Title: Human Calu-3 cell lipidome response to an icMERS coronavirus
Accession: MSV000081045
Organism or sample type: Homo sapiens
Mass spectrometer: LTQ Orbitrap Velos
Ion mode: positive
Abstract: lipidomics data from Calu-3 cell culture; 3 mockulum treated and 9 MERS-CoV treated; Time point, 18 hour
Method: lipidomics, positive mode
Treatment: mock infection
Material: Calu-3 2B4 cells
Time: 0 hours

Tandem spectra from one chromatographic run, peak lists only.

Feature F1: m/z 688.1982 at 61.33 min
strong (>30%): 343.016 361.027 357.068 221.085 149.045 344.017 345.014 431.088 342.019 362.027 363.025 223.081 359.058 433.085 225.044
medium (5-30%): 341.018 360.030 358.068

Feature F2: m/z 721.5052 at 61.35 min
strong (>30%): 184.019 580.655
medium (5-30%): 703.722 184.970 579.763 702.800
weak (<5%): 597.558

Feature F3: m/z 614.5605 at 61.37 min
strong (>30%): 579.642 597.661 314.303 340.331
medium (5-30%): 341.331 315.309 313.300 339.342 596.768 595.728
weak (<5%): 578.844 283.325 284.292

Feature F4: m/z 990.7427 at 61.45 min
strong (>30%): 972.820 810.759 648.692 930.909
medium (5-30%): 973.947 954.751 933.064 848.775 910.954 840.013 946.212 818.633 963.136 796.638 908.760 896.921 981.579 948.985

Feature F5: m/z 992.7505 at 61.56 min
strong (>30%): 974.867 932.917 810.920 975.958
medium (5-30%): 774.794 933.666 649.915 934.847 839.027 957.010 833.627 309.357 649.215 668.880 809.035 812.808 669.742 682.980

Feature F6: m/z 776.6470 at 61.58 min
strong (>30%): 183.978 652.675
medium (5-30%): 184.978 185.970 776.639

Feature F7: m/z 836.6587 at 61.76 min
strong (>30%): 777.712 776.756
medium (5-30%): 651.658 653.713 695.734

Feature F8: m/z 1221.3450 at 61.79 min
strong (>30%): 1187.414 503.094 1204.040 1204.968 1163.107 1186.809 906.764 280.756 546.580 1061.925 878.969 373.080
medium (5-30%): 861.643 1185.556 1053.574 672.008 342.084 1134.095

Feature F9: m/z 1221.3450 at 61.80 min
strong (>30%): 1186.359 1203.931 1202.952 428.978 1162.150 1059.740
medium (5-30%): 814.525 775.926 1189.076 774.847 1110.355 355.070 281.085 821.977 1185.260 503.183 504.483 1099.918

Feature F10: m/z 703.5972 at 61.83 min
strong (>30%): 184.073
medium (5-30%): 340.293 339.290

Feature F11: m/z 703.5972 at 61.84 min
strong (>30%): 364.269 183.982 365.278 685.671
medium (5-30%): 340.327 339.374 686.606 684.931 643.742 605.801 390.353
weak (<5%): 645.678 393.370 667.790

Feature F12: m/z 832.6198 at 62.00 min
strong (>30%): 474.405 446.371
medium (5-30%): 814.696 359.272 387.296 472.409
weak (<5%): 420.366 691.573 633.647

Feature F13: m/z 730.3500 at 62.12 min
strong (>30%): 392.332
medium (5-30%): 339.346 364.299 712.725 367.372
weak (<5%): 712.057

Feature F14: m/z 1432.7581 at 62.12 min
strong (>30%): 1414.329 1387.493 822.613 1347.759 1416.160 789.692 1342.192 681.589 1415.425
medium (5-30%): 1396.859 379.039 1097.014 1287.482 1105.888 1015.885 976.082 805.004 1161.105

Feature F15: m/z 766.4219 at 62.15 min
strong (>30%): 184.074
medium (5-30%): 146.982 164.009 668.476 723.532 641.606 707.502 120.966 323.352
weak (<5%): 295.319 279.270 185.077 294.316 322.347

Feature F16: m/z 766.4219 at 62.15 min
strong (>30%): 707.727 723.643 625.677 641.719 668.556
medium (5-30%): 184.044 642.843 748.718 406.478 749.683 747.848 619.742

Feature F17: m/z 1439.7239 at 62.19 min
strong (>30%): 1420.036 838.070 843.890 1354.307 1421.381 1338.444 812.697 787.847 1245.643 1355.395 1036.669 738.847 817.770 815.900 900.039 373.451 1260.129 1337.296

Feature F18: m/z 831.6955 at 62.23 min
strong (>30%): 183.978 788.636 813.755
medium (5-30%): 787.626 690.675
weak (<5%): 669.727

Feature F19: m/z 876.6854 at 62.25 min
strong (>30%): 735.721 183.995
medium (5-30%): 817.693 691.738 858.557 816.732 592.163 794.705 775.606

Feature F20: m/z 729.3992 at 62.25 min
strong (>30%): 669.508 353.328 390.392 711.697 341.953 670.642 712.452 391.419 710.948
medium (5-30%): 392.445 419.502 395.430 335.365 460.420 351.679 350.391 693.618 588.591

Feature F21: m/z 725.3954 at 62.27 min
strong (>30%): 351.375 708.521 333.371 340.022
medium (5-30%): 707.806

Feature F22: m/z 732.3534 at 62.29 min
strong (>30%): 184.018 591.693 393.367
medium (5-30%): 714.794 392.399 394.474 713.951 365.399 339.302 364.351
weak (<5%): 671.882 634.764

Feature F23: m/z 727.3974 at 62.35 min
strong (>30%): 351.371 710.506 333.387
medium (5-30%): 342.020 709.882 340.047 667.591 551.795 668.700 341.094 454.457
weak (<5%): 708.616 669.866

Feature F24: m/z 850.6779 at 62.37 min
strong (>30%): 184.074
medium (5-30%): 850.674 667.621

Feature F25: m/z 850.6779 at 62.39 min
strong (>30%): 709.690
medium (5-30%): 791.677 183.994 790.706

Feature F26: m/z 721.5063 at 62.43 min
strong (>30%): 183.966
medium (5-30%): 703.705 184.942 580.739 702.754 661.651 704.805 606.563
weak (<5%): 597.621 685.700

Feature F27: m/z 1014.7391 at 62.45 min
strong (>30%): 852.797 853.798
medium (5-30%): 997.082

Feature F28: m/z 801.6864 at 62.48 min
strong (>30%): 184.004
medium (5-30%): 660.691 783.774

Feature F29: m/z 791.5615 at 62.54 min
strong (>30%): 184.073 322.347
medium (5-30%): 185.077 323.351 125.000 186.078
weak (<5%): 294.315 146.982

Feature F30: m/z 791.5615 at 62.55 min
strong (>30%): 606.607 183.965
medium (5-30%): 605.655 184.964 666.674 650.615
weak (<5%): 667.651 731.564

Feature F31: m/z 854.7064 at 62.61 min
strong (>30%): 184.074 671.615 795.608
medium (5-30%): 185.077 670.610 186.078
weak (<5%): 146.982 794.603

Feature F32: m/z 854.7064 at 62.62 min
strong (>30%): 795.700
medium (5-30%): 794.668 655.669 836.792 184.024 811.741

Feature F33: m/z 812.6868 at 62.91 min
strong (>30%): 631.727 632.670 649.713
medium (5-30%): 650.670 630.766 633.664 648.782 752.631 634.671 753.613 619.693
weak (<5%): 264.241

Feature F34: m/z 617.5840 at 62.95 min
strong (>30%): 599.628 307.268 335.319 279.211
medium (5-30%): 598.669 559.613 581.668 600.600 265.237 317.300 250.209 543.543 557.598 289.242 261.204 333.296
weak (<5%): 264.249 247.139

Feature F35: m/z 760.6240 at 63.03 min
strong (>30%): 619.656
medium (5-30%): 184.027 421.391 420.371 393.349 422.381 365.307 742.715 364.296 392.360 394.364 396.409 340.332 366.318
weak (<5%): 368.364 339.345

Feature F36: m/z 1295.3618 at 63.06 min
strong (>30%): 1236.306 1261.464 1278.121 800.809 802.687 1234.237 1279.085 1260.206 1110.904 355.033 804.354 1124.071 739.578 431.125 429.153 1212.001 886.643 1252.526

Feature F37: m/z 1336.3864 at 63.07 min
strong (>30%): 1318.915 1320.268 1278.033 1293.201 1033.189 1279.700 973.431 1233.270
medium (5-30%): 730.991 1276.262 828.795 952.331 1104.867 1277.002 1245.326 1142.464 1252.406 810.574

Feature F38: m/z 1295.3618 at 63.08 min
strong (>30%): 1277.214 1260.201 1235.261
medium (5-30%): 1210.829 912.725 718.406 1237.251 429.270 824.788 577.309 827.928 1233.258 848.830 804.884 595.911 606.839 839.762 856.052

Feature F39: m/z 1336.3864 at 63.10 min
strong (>30%): 1318.258 1319.287
medium (5-30%): 1290.444 1292.268 720.618 1235.451 1293.042 1079.485 1003.776 1276.398 1277.245 1259.135 582.666 967.991 802.670 731.857 1174.832 863.148

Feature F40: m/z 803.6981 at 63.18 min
strong (>30%): 184.004 803.692 680.769
medium (5-30%): 605.670 184.987 786.803 761.680
weak (<5%): 785.843

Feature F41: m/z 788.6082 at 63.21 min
strong (>30%): 183.985 647.684
medium (5-30%): 603.621 646.675
weak (<5%): 770.756

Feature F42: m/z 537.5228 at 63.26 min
strong (>30%): 281.243 297.275 263.255 225.179
medium (5-30%): 155.091 239.205 169.105 141.081 127.064 519.525 99.066 113.061 183.227 257.226 137.080 123.119 165.092 520.257

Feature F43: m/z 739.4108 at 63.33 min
strong (>30%): 365.399 347.390
medium (5-30%): 340.037 722.499 619.688 721.759 641.730 593.704 614.737 640.688 615.649 618.734 720.723 592.681
weak (<5%): 679.621

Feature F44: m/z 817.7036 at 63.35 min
strong (>30%): 184.002
medium (5-30%): 184.978 799.793 185.969

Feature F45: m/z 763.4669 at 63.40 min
strong (>30%): 407.466 389.467 184.036
medium (5-30%): 621.728 322.049 622.744 746.590 578.636 745.916 665.760 639.711 620.759 185.023
weak (<5%): 744.859

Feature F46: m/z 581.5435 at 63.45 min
strong (>30%): 239.212 240.231 267.255 268.275 563.643
medium (5-30%): 313.292 137.061 123.043 250.256 151.064 249.246 221.200 138.055 165.122 124.026 222.214 562.691 152.045

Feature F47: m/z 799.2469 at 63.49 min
strong (>30%): 739.656 740.631
medium (5-30%): 184.026

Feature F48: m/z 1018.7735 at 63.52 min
strong (>30%): 1000.849 856.707 960.793 676.897
medium (5-30%): 958.877 959.748 496.556 522.645 523.708 1001.947 977.143 980.871 857.628 878.746 1011.799 407.274 737.641 406.391

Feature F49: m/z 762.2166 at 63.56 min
strong (>30%): 183.986 620.666 283.015 505.138 507.152 281.012 431.107 282.003 506.140
medium (5-30%): 433.153 283.995 621.688 432.067 342.966 285.008 300.998 430.112 503.132

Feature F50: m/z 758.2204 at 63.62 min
strong (>30%): 281.051 299.062 341.018 149.045 359.029 415.037 221.085 355.070
medium (5-30%): 225.043 344.977 239.095 147.066 184.073 285.010 326.966 429.089 339.289 207.032

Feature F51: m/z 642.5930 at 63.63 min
strong (>30%): 607.711 625.669 624.730 342.349 341.351 340.320
medium (5-30%): 343.310 339.298 369.419 537.570 584.539 355.435 383.325 264.294 278.287 623.853 606.755
weak (<5%): 583.526

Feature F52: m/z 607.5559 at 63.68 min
strong (>30%): 265.251 266.250 267.262 268.256
medium (5-30%): 247.226 532.630 248.240 322.313 321.320 589.670 135.017 588.737 342.360 249.239 151.081 149.092 341.350 137.060

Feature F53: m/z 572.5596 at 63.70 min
strong (>30%): 554.581 109.101 448.809 430.796 100.112 168.973 460.867 526.959 385.337 274.952 215.130 443.915 252.922 241.165 147.166 100.042 130.059

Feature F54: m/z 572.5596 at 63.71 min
strong (>30%): 555.544 537.590 554.590
medium (5-30%): 553.592
weak (<5%): 515.490 563.852

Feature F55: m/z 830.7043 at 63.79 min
strong (>30%): 689.724 184.001
medium (5-30%): 787.651 184.987 688.787 668.785 687.709 771.756
weak (<5%): 812.852

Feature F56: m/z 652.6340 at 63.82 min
strong (>30%): 634.650
medium (5-30%): 312.326 284.295 266.283 340.358 294.317 616.630 133.086 483.516 292.207 503.906 368.381 115.046
weak (<5%): 97.029 572.273 398.167 96.950 319.100

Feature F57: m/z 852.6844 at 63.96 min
strong (>30%): 711.743 792.764 184.013 793.749
weak (<5%): 808.628

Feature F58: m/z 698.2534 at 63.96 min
strong (>30%): 221.085 225.043 149.045 281.052 239.095 299.062
medium (5-30%): 207.032 147.066 311.294 312.300 167.056 295.104 355.070 209.012

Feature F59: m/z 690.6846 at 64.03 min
strong (>30%): 184.073
medium (5-30%): 565.344 453.220 95.086
weak (<5%): 109.101 579.352

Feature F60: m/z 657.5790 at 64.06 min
strong (>30%): 313.253 657.574
medium (5-30%): 387.290 201.164 295.242 215.180 331.264 173.133 389.305 187.148 159.117 145.102 213.164 229.196 131.086 175.148
weak (<5%): 161.133 203.180

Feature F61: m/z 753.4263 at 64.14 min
strong (>30%): 379.416
medium (5-30%): 736.369 340.058

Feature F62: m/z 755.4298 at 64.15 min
strong (>30%): 379.405 695.530 381.422 380.419 696.560 361.429 737.842
medium (5-30%): 363.389 736.761 738.568 711.650 342.053 712.665 340.078 571.678 341.065 572.676 698.743

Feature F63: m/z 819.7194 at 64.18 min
strong (>30%): 184.013
medium (5-30%): 185.003 801.841 186.010

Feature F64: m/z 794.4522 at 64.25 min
strong (>30%): 735.599 751.641 183.974
medium (5-30%): 653.590 776.790 669.701 734.452 670.705 611.662
weak (<5%): 647.741 521.512 609.730

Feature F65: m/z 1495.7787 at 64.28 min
strong (>30%): 1433.946 893.757 1477.576 783.671 878.671 1441.659 892.572 1068.356 1437.512 701.953 625.515 736.664 721.752 871.761 1267.982 845.507 704.794 1045.793

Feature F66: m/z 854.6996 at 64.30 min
strong (>30%): 713.748 184.015
medium (5-30%): 712.777 711.765
weak (<5%): 795.774

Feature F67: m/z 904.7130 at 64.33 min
strong (>30%): 183.989 844.732
medium (5-30%): 763.733 592.508 845.708 886.916 843.761 885.896 887.820 721.797
weak (<5%): 822.815 520.524 711.047

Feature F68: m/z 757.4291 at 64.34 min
strong (>30%): 697.734 381.471 739.922 738.901
medium (5-30%): 698.662 740.688 391.400 696.672 342.140 659.752 722.863 344.242 382.437 634.813 632.632 343.088 655.727 390.439

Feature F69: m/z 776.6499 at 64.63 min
strong (>30%): 183.982
medium (5-30%): 591.672 392.284 635.689 577.599 758.732
weak (<5%): 385.348

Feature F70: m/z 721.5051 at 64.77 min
strong (>30%): 184.014 703.811 594.540
medium (5-30%): 702.923 580.502 661.620 595.513 704.706 184.972 663.648 606.665 685.694 593.590 597.597 662.713 686.751 465.434
weak (<5%): 537.575

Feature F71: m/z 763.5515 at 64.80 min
strong (>30%): 184.073
medium (5-30%): 185.077 100.112 186.078

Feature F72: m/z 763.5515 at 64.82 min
strong (>30%): 184.009 622.729 578.620 745.750
medium (5-30%): 664.600 185.001 744.751 621.706 186.006 703.771 663.604 450.433 393.444 665.733 394.418 639.745 577.759 617.638

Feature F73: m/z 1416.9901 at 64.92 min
strong (>30%): 843.633 871.562 853.548 825.527 897.669
medium (5-30%): 869.541 1399.290 817.571 845.650 879.673 521.677 1357.311 1163.896 1398.380 689.561 575.664 1357.956 1356.499

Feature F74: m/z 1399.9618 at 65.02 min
strong (>30%): 823.574 1382.346 825.675 852.710 1381.321 851.561 824.615 548.518 1363.738 577.227 822.645
medium (5-30%): 1340.265 1393.284 1113.877 575.643 878.324 549.535 573.612
